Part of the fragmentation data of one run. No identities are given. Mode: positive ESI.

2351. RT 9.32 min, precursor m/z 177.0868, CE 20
70.0651, 71; 91.0211, 93; 118.0867, 100

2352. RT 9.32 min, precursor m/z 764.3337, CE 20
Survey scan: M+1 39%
132.1015, 28; 150.0580, 13; 177.0892, 12
184.0733, 65; 185.0768, 21; 698.7864, 15
699.2921, 14; 761.5886, 100; 762.5872, 40

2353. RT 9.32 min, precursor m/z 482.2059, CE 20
104.1075, 6; 116.0713, 8; 306.1699, 100
307.1732, 24; 482.2033, 58

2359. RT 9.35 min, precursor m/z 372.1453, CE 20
85.0285, 12; 103.0504, 12; 104.0536, 21
130.0859, 5; 132.1018, 6; 133.0334, 15
144.0656, 15; 150.0590, 100; 151.0621, 5
223.0924, 56

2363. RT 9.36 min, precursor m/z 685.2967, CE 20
184.0737, 100

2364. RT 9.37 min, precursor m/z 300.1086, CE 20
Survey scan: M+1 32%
85.0285, 100; 116.0716, 12; 144.1013, 9
150.0583, 10; 300.1079, 73

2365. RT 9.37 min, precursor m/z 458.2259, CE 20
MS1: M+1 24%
85.0284, 8; 86.0965, 20; 130.0871, 13
132.1026, 100; 133.1051, 5; 212.0957, 6
277.2144, 4; 456.3307, 51

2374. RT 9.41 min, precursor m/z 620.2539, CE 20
120.0818, 79; 166.0861, 100

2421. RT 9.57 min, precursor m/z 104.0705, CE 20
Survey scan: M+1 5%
102.1289, 100

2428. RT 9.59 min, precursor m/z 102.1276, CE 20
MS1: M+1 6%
74.0960, 7; 102.1278, 100

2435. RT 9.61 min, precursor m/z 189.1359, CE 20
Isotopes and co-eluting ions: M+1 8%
76.0757, 100; 118.0662, 6

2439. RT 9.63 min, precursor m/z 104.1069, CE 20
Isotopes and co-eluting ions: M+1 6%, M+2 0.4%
102.1289, 3; 104.1069, 100

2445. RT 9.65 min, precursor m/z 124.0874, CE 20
122.0971, 100; 124.0878, 65

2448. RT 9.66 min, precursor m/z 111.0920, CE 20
86.0707, 100

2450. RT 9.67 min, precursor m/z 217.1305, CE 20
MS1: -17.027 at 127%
70.0652, 7; 104.1072, 100; 143.1180, 6
217.1297, 10

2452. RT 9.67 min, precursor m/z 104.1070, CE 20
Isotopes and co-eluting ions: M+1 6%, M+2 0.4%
104.1072, 100

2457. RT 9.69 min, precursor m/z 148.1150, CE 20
70.0649, 10; 76.0758, 100; 146.1181, 11

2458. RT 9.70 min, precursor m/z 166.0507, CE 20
74.0230, 90; 95.0601, 100

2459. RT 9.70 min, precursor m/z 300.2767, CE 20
85.0290, 43; 140.1439, 59; 298.3463, 84
300.2781, 100

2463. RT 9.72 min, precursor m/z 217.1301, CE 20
70.0649, 90; 85.0284, 59; 104.1068, 88
217.1287, 100

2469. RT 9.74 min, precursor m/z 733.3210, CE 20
184.0723, 100

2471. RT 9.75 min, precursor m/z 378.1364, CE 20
167.0708, 100

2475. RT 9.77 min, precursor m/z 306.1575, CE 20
83.0600, 12; 85.0283, 21; 129.0662, 100
130.0503, 4; 306.1540, 20

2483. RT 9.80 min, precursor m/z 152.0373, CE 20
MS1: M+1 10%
76.0751, 43; 88.0396, 100

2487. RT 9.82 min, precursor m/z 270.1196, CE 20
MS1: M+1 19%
90.0549, 100

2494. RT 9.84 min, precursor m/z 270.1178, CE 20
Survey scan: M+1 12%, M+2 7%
90.0550, 100

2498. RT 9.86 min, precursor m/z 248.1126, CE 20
85.0281, 70; 88.0756, 28; 228.1954, 23
246.2055, 100; 248.1140, 36

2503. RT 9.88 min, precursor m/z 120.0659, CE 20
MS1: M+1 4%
74.0609, 100

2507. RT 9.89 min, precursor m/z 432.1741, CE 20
90.0550, 100; 127.0395, 7; 145.0502, 10

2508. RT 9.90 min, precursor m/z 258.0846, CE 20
81.0443, 25; 90.0551, 17; 127.0508, 100
128.0536, 9

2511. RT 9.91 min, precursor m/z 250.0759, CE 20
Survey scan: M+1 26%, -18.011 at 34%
144.0480, 100

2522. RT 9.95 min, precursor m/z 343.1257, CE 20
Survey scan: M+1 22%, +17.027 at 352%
85.0285, 100

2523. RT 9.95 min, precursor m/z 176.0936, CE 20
70.0647, 52; 85.0287, 56; 87.0436, 46
98.0601, 79; 115.0395, 49; 118.0861, 100

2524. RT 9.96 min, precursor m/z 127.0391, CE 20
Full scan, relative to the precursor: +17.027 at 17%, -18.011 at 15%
81.0448, 29; 83.0602, 100

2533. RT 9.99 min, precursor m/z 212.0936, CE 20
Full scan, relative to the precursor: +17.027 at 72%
72.0799, 20; 212.0960, 100

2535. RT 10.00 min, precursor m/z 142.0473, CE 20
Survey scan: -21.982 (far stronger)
95.0601, 100

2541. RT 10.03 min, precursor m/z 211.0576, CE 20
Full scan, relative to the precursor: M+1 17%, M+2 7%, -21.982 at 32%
72.0808, 47; 211.0589, 100

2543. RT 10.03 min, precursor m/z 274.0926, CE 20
274.2412, 100

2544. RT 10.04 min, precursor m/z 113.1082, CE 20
70.0649, 56; 113.1076, 100

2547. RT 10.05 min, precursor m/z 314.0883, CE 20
127.0499, 100

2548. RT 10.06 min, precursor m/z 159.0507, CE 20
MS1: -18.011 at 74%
70.0650, 100

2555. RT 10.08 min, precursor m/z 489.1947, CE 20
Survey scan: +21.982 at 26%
130.0500, 21; 147.0772, 100; 148.0791, 10

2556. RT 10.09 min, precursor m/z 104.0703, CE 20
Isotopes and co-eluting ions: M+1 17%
104.1073, 100

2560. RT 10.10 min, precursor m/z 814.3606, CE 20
814.3698, 100

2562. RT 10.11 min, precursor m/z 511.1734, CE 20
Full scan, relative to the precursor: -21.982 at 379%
365.1044, 100; 366.1058, 15

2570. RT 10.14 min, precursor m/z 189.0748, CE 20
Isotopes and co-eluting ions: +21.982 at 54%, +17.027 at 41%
84.0808, 73; 127.0872, 100

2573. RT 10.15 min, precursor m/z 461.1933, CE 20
147.0762, 42; 315.1139, 100

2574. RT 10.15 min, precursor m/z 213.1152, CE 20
212.0939, 100

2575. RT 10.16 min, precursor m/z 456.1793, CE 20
130.0519, 31; 147.0775, 100

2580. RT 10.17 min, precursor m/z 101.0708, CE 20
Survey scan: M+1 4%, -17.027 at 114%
84.0436, 100

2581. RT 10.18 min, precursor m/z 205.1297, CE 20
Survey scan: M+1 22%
85.0283, 100; 111.0446, 20; 145.0503, 18

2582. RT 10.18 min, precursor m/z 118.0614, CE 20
74.0597, 100

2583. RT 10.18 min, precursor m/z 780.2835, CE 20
147.0777, 100; 780.2933, 24

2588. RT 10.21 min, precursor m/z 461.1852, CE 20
147.0768, 61; 315.1142, 100; 316.1136, 49

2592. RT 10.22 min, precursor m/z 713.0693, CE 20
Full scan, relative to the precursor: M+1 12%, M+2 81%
336.0526, 30; 338.0499, 100; 340.0472, 80
342.0441, 27; 393.0513, 31; 444.0572, 34
446.0549, 45; 448.0529, 25; 499.0570, 42
501.0547, 30

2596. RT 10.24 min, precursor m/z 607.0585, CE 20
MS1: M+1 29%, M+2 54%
147.0760, 100; 315.1162, 94

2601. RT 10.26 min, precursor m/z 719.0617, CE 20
338.0506, 34; 340.0469, 98; 342.0437, 100
344.0423, 39; 393.0497, 28; 395.0480, 30
448.0521, 42; 450.0481, 37; 501.0549, 27
503.0518, 40

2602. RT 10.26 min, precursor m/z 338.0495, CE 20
71.0372, 69; 177.0452, 100; 179.0398, 91

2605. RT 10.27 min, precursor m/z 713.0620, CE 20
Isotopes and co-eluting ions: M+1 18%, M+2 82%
177.0442, 48; 179.0419, 47; 338.0499, 100
340.0476, 92; 391.0543, 42; 393.0514, 43
444.0583, 43; 446.0556, 60; 499.0587, 54
501.0557, 37

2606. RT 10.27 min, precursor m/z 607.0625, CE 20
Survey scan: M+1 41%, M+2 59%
338.0499, 100; 340.0467, 100

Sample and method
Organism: Homo sapiens
Acquired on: Bruker Impact II QqTOF
Study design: Serum metabolomics of adults with NAFLD-related cirrhosis, grouped as compensated or decompensated at baseline. The study asks whether serum metabolic signatures support gut microbial signatures of hepatic decompensation.
Preparation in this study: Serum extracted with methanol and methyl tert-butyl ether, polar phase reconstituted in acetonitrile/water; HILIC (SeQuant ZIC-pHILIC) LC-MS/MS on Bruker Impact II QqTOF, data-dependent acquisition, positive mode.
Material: serum
Clinical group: decompensated NAFLD-related cirrhosis
Method: HILIC; SeQuant ZIC-pHILIC Column; Bruker Impact II QqTOF
This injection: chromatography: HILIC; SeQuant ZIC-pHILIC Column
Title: Cirrhosis-related metabolomics study
